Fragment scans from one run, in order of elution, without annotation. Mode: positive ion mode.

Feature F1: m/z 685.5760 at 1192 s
strong (>30%): 296.168 609.622 627.497
medium (5-30%): 172.024 210.182 211.082 212.189 228.134 276.187 278.179 280.204 281.219 282.233 294.208 295.152 297.163 298.229 330.250 355.192 356.197 370.288 387.279 420.351 429.130 430.069 431.181 438.423 509.472 524.241 591.621 608.756 625.350 626.469 629.296 667.367 668.428

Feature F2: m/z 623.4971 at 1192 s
strong (>30%): 184.073
medium (5-30%): 185.076 265.007 283.018 341.303 443.252 623.497
weak (<5%): 203.052 292.227 373.235 395.218 461.262 605.303

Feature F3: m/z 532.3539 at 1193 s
strong (>30%): 375.171 431.233
medium (5-30%): 319.108 391.310 473.263 487.296
weak (<5%): 104.107 146.981 532.347

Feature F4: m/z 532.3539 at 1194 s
strong (>30%): 487.258
medium (5-30%): 431.164 473.308 514.370
weak (<5%): 375.416 391.406 515.451

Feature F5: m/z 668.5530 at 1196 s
strong (>30%): 609.411 610.374
medium (5-30%): 291.949 431.217 441.482 465.341 485.390 552.275 570.647 607.249 608.236 624.602 650.274 650.927
weak (<5%): 254.238 340.293 359.220 360.944 405.261 413.190 418.895 425.296 429.338 466.443 489.303 525.614 581.118 583.280 636.533

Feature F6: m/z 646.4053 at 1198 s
strong (>30%): 183.978
medium (5-30%): 390.097 408.101 496.267 546.545 587.400 618.839 628.386
weak (<5%): 265.266 308.674 350.777 422.497 463.559 492.471 495.451 501.138 502.373 523.454 545.279

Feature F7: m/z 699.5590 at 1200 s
strong (>30%): 559.318 577.401 601.553 641.392 642.430 656.542 657.504 667.494 682.400
medium (5-30%): 168.882 200.133 218.023 278.182 289.334 367.119 374.168 401.240 413.350 440.365 447.379 450.205 453.410 465.882 473.181 495.425 496.428 518.417 528.578 533.508 549.406 570.342 640.407 649.556 654.462 664.539 681.683

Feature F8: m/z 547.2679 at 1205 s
strong (>30%): 221.017 529.365
medium (5-30%): 164.851 252.056 255.098 276.317 282.011 375.168 381.356 383.435 459.240 461.302 465.550 489.908 491.065 499.396 502.388 503.145 510.401 517.890 530.480
weak (<5%): 206.201 207.053 207.938 265.201 270.286 307.124 333.223 340.301 360.261 374.280 442.401 443.215 486.470 488.292 528.332

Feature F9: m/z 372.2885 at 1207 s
strong (>30%): 179.228 246.113 283.183 284.199 355.336
medium (5-30%): 182.036 203.846 211.022 312.198 354.188

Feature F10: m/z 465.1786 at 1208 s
strong (>30%): 258.994 409.201
medium (5-30%): 213.020 446.393 447.437
weak (<5%): 194.955 310.338 311.331 421.373 448.419

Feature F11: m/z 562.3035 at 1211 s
strong (>30%): 333.126 433.280 464.312 506.221 507.186 543.449 544.446 545.508
medium (5-30%): 152.013 203.092 220.054 283.303 296.347 313.080 340.187 353.429 360.366 370.319 389.014 395.785 416.438 421.333 432.440 446.389 456.403 459.732 469.520 470.325 472.377 475.206 483.314 489.117 504.674 519.153 520.535 534.460

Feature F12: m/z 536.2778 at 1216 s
strong (>30%): 379.096 434.157 435.159
medium (5-30%): 149.044 184.073 281.050 299.061 344.975 377.090 378.094 415.035 433.153
weak (<5%): 140.070 167.055 223.063 244.997 321.028 322.031 323.032 359.029

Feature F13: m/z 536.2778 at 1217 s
strong (>30%): 435.235 495.166 518.526 519.401
medium (5-30%): 241.236 281.169 341.292 409.422 433.160 434.291 444.193 446.477 475.272 491.035 493.265 503.148 506.001 521.322 527.187 532.058
weak (<5%): 140.018 306.964 314.032 325.273 339.352 349.182 350.314 406.380 410.297 462.401 480.424

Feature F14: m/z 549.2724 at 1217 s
strong (>30%): 104.107 184.073 462.266
medium (5-30%): 105.110 185.076 207.998 342.307 444.255 461.262 531.363
weak (<5%): 433.140

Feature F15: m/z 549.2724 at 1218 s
strong (>30%): 444.213 530.400 531.367
medium (5-30%): 184.015 185.080 207.981 443.290 461.259 462.267
weak (<5%): 313.255 342.405 363.328 445.273 456.087 502.536 516.905 518.360 532.631

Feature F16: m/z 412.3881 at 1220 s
strong (>30%): 301.097 367.334 395.331
medium (5-30%): 115.118 123.117 206.075 226.109 228.004 230.966 253.020 257.270 259.141 261.272 266.146 267.247 273.183 279.103 289.226 300.191 309.207 313.257 326.897 341.213 351.348 353.435 368.326 369.100 370.118 371.142 372.092 383.300 394.092 398.351
weak (<5%): 135.163 251.081 385.862

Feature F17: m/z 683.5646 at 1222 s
strong (>30%): 294.206 625.532
medium (5-30%): 170.045 172.105 193.132 194.985 210.091 228.201 276.209 277.194 280.225 292.267 296.318 316.182 354.273 369.270 386.320 607.529 624.669
weak (<5%): 152.073 155.029 211.132 241.167 242.083 256.208 259.135 278.180 279.186 293.206 310.225 312.253 314.233 328.306 346.258 589.512 623.652

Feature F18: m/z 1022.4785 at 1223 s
strong (>30%): 829.725 916.623 934.325 935.524 963.568 964.895 985.750 1003.728 1004.625
medium (5-30%): 474.891 646.678 655.294 677.400 697.376 710.305 719.565 724.348 742.566 764.618 781.391 794.379 818.519 826.358 866.524 874.777 879.666 881.759 936.589 937.726 946.545 960.216 962.131 977.581 979.580 986.485 1005.655

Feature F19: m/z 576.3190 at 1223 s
strong (>30%): 119.085
medium (5-30%): 133.064 263.127
weak (<5%): 111.044 135.080

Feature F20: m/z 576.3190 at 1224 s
strong (>30%): 531.364
medium (5-30%): 433.236 533.372 557.752 558.545 559.293
weak (<5%): 239.193 248.142 259.196 309.087 310.144 338.274 381.229 390.363 392.182 397.119 411.252 436.947 518.224 522.666 530.137 540.376 561.354

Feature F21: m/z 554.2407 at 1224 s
strong (>30%): 509.184
medium (5-30%): 279.114 453.122
weak (<5%): 170.154 223.052 271.204 321.027 335.175 397.059 409.353

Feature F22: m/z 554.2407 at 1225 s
strong (>30%): 509.163
medium (5-30%): 313.928 409.430 465.412 474.355 498.121 525.710 535.569 536.480
weak (<5%): 336.226 410.409 423.362 493.224 494.309 501.302 509.985 511.404 522.517

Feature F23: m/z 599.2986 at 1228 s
strong (>30%): 129.027 171.157 221.157 257.211 313.317 341.115 475.435 501.520 512.039 531.274 537.195 538.243 543.293 570.450 580.782 581.606
medium (5-30%): 178.952 184.129 269.137 314.210 315.198 325.256 343.386 360.243 384.923 413.176 414.246 458.259 465.483 485.302 513.262 526.972 553.635 566.674

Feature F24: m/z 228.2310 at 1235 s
strong (>30%): 110.119 113.042 123.147 128.109 133.115 170.214 196.189 199.990
medium (5-30%): 88.126 144.106 155.105 171.107 186.118 193.209 211.251

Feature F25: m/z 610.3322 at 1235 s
strong (>30%): 355.069 425.325
medium (5-30%): 149.044 159.065 221.083 239.094 281.050 285.009 299.061 341.304 400.983 415.035 418.994 437.206 498.258
weak (<5%): 95.085 109.101 123.116 154.049 155.011 167.056 167.980 184.072 266.999 267.268 344.976 354.299 421.208

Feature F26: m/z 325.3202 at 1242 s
strong (>30%): 253.260 307.202
medium (5-30%): 235.181 271.263 279.228 280.295 289.342
weak (<5%): 137.122 157.096 177.181 201.192 223.194 231.272 263.119 265.222 267.264 269.212 283.143 293.152 297.286

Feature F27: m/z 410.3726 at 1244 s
strong (>30%): 321.682 350.422 369.187 393.359
medium (5-30%): 121.089 135.060 154.990 169.113 216.990 239.126 253.081 258.215 267.178 276.129 327.192 333.286 337.279 338.237 366.424 382.193 391.674

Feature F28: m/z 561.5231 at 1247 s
strong (>30%): 197.080 198.084
medium (5-30%): 147.026 210.116 267.289 280.263 307.239 307.281 364.258 365.264 441.143 458.244 538.452
weak (<5%): 100.075 223.035 273.195 498.218

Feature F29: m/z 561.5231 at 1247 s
strong (>30%): 280.230 281.235 282.282 364.298 365.244
medium (5-30%): 246.231 247.256 263.187 264.310 265.227 459.273 487.358 488.247 501.361 543.437 544.486
weak (<5%): 197.062 245.211 311.290 341.203 351.230 428.760 431.251 441.371 451.130 461.212 463.502 475.395 499.682 502.437 515.486 517.383 518.494 526.503 530.316 532.210

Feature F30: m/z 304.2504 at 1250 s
strong (>30%): 203.196 287.328
medium (5-30%): 148.959 163.185 173.108 182.115

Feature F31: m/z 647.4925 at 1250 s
strong (>30%): 184.073 280.151 281.154 647.495
medium (5-30%): 194.114 206.114 318.239 319.242 350.229
weak (<5%): 195.117 207.118 220.130 221.134 224.126 236.124 250.141 320.254 334.233 335.237 351.233 352.246 366.224 446.358 494.363

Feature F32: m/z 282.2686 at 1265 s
strong (>30%): 247.182 265.206
weak (<5%): 245.253 246.266

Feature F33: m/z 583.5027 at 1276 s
strong (>30%): 219.140 442.310 525.367 565.368
medium (5-30%): 141.938 230.093 304.155 313.259 318.095 325.697 328.080 334.792 346.118 376.772 408.421 432.999 441.372 465.259 471.264 485.326 498.243 502.509 507.421 526.198 533.586 538.447 539.542 548.355 564.323 566.340 571.648
weak (<5%): 395.730 439.716 489.404 510.067 524.676

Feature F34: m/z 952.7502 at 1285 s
strong (>30%): 893.522 894.642 934.589
medium (5-30%): 464.436 519.439 529.329 535.477 545.609 566.482 571.277 680.617 688.565 692.467 693.594 705.297 732.448 767.754 780.631 785.573 800.623 811.438 832.361 854.577 860.398 865.624 866.692 880.475 884.901 902.683 916.556 917.463 918.713 919.745 920.709 935.545 938.062

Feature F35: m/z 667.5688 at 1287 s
strong (>30%): 482.342 525.692 544.442 583.242 609.381 649.371 650.083 658.158
medium (5-30%): 241.230 253.867 276.277 296.224 312.354 327.140 343.319 362.863 440.531 455.154 463.365 465.312 474.524 508.561 509.450 526.521 535.359 537.478 569.335 573.432 582.172 585.260 610.343 622.302 623.176 645.503 650.722 651.428

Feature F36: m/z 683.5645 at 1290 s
strong (>30%): 585.536 595.468 596.442 625.362 665.456
medium (5-30%): 169.144 226.144 280.329 311.261 319.226 396.284 407.094 440.935 479.678 504.422 507.370 526.373 542.405 554.534 571.462 586.613 598.452 621.170 622.427 623.550 624.358 625.978 627.733 636.459 639.161 640.454 641.177 647.742 655.345 658.064 666.420

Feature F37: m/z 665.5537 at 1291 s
strong (>30%): 184.142 524.445 541.476 567.572 580.271 593.433 606.269 607.548 620.325 621.101 633.475 647.431
medium (5-30%): 221.032 246.051 274.186 373.382 383.300 400.264 420.405 441.386 456.120 459.191 474.440 478.534 538.645 539.336 571.560 589.297 601.157 604.317 609.286 619.508 622.490 629.631 635.550 648.666

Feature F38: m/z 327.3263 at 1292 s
strong (>30%): 250.970 282.228 309.314
medium (5-30%): 175.104 212.177 219.076 235.182 255.261 259.270 267.245 268.322 271.193 283.064 291.160 296.185 299.264 310.286
weak (<5%): 71.027 109.086 151.123 170.997 183.166 185.052 211.031 223.096 245.094 253.098 264.080 269.237

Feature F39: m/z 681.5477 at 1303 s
strong (>30%): 341.350 344.399 398.177 414.266 509.502 524.452 527.485 540.396 583.774 585.329 593.465 594.451 596.268 621.516 623.534 627.628 638.647 663.509
medium (5-30%): 203.017 235.162 310.324 323.332 394.423 400.191 425.222 426.391 437.451 441.099 480.567 496.499 550.599 555.365 557.551 622.414 637.393 664.436

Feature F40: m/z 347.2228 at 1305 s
strong (>30%): 206.038 264.140 265.235 330.231 331.098
medium (5-30%): 80.955 170.000 207.132 208.242 331.741
weak (<5%): 142.092 171.216 204.022 223.262 261.187 311.351

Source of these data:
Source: Mus musculus
Acquired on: LTQ Orbitrap Velos
Treatment: wild-type West Nile virus
Strain: C57BL/6J
Time: 6 days
Method: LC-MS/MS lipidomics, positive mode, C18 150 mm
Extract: MPLEx chloroform/methanol, lipid phase
Material: brain cortex
Title: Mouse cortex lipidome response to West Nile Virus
